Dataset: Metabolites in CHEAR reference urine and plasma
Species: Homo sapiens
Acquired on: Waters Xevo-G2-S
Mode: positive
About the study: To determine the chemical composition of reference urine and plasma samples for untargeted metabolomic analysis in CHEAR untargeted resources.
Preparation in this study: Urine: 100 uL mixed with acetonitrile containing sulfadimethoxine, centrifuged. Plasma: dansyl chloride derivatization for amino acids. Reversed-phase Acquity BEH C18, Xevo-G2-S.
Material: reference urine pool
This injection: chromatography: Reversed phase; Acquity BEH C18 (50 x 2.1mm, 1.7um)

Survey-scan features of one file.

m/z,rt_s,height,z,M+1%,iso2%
230.154,151,8.8e2,-,-,-
131.930,151,4.3e2,-,-,-
142.087,151,4.1e2,-,-,-
109.028,151,3.3e2,-,-,-
157.068,151,3.1e2,-,-,-
99.016,151,2.4e2,-,-,-
181.070,152,2.1e3,-,-,-
153.039,152,1.2e3,-,-,-
183.049,153,9.2e2,-,-,-
170.963,153,3.8e2,-,-,-
354.151,153,2.1e2,-,-,-
172.957,154,1.7e4,-,-,-
229.353,154,4.0e2,-,-,-
131.935,154,2.8e2,-,-,-
176.958,154,2.2e2,-,-,-
174.954,155,3.3e3,-,-,-
241.156,155,8.6e2,-,-,-
110.062,155,3.6e2,-,-,-
144.979,157,5.5e2,-,-,-
173.123,157,4.9e2,-,-,-
175.119,157,2.3e2,-,-,-
98.520,158,2.1e2,-,-,-
174.124,159,1.9e3,1,13,-
110.517,159,2.5e2,-,-,-
242.974,159,2.2e2,-,-,-
230.149,160,2.6e2,-,-,-
172.134,162,1.3e3,-,-,-
154.123,162,3.7e2,-,-,-
279.110,162,3.0e2,-,-,-
94.065,163,3.9e2,-,-,-
315.146,164,6.7e2,-,-,-
315.133,165,3.9e2,-,-,-
131.932,165,2.5e2,-,-,-
144.102,166,2.4e5,1,1,-
144.256,166,6.6e4,1,0,-
145.105,166,4.9e3,1,3,-
141.067,166,2.4e3,-,-,-
279.086,166,5.8e2,-,-,-
132.108,166,4.0e2,-,-,-
133.064,166,3.0e2,-,-,-
130.110,167,4.9e3,-,-,-
317.012,168,2.2e2,-,-,-
132.102,169,3.8e2,-,-,-
132.098,170,4.0e2,-,-,-
262.050,170,2.4e2,-,-,-
245.003,171,2.7e2,-,-,-
118.087,172,3.0e4,1,1,-
162.113,172,5.9e3,-,-,-
244.990,172,6.8e2,-,-,-
139.050,173,4.1e2,-,-,-
119.086,173,3.9e2,-,-,-
319.021,173,3.7e2,-,-,-
317.019,174,1.9e3,-,-,-
98.515,174,1.4e3,-,-,-
430.093,174,6.8e2,-,-,-
430.079,175,1.5e3,1,17,33
144.980,175,7.0e2,-,-,-
279.089,175,4.9e2,-,-,-
114.101,175,2.6e2,-,-,-
138.055,176,3.2e4,1,3,-
146.983,176,3.4e2,-,-,-
154.982,176,2.8e2,-,-,-
432.066,176,2.5e2,-,-,-
144.256,178,6.1e3,-,-,-
242.284,178,9.7e2,-,-,-
145.097,178,3.3e2,-,-,-
227.140,178,2.2e2,-,-,-
90.011,178,2.1e2,-,-,-
114.066,179,2.8e5,1,1,-
114.203,179,1.0e5,1,0,-
137.997,179,5.6e2,-,-,-
103.957,179,2.5e2,-,-,-
166.073,182,4.8e3,-,-,-
154.995,182,2.9e2,-,-,-
169.036,183,6.4e4,1,1,-
217.155,183,3.4e2,-,-,-
138.997,183,2.4e2,-,-,-
203.139,185,1.8e3,-,-,-
112.020,185,4.8e2,-,-,-
146.510,185,2.5e2,-,-,-
137.072,186,5.3e3,-,-,-
144.977,186,6.2e2,-,-,-
96.963,186,4.9e2,-,-,-
154.990,186,4.2e2,-,-,-
88.509,186,3.0e2,-,-,-
138.055,187,2.6e5,1,3,-
138.206,187,7.8e4,-,-,-
220.968,187,1.8e3,-,-,-
131.502,187,1.4e3,-,-,-
113.963,187,8.2e2,-,-,-
109.026,187,2.9e2,-,-,-
103.954,187,2.6e2,-,-,-
141.068,188,1.7e3,-,-,-
126.024,188,1.5e3,-,-,-
90.012,188,2.6e2,-,-,-
94.068,188,2.3e2,-,-,-
146.974,188,2.3e2,-,-,-
160.097,189,3.5e4,-,-,-
141.959,189,3.6e3,1,4,-
242.272,189,3.9e2,-,-,-
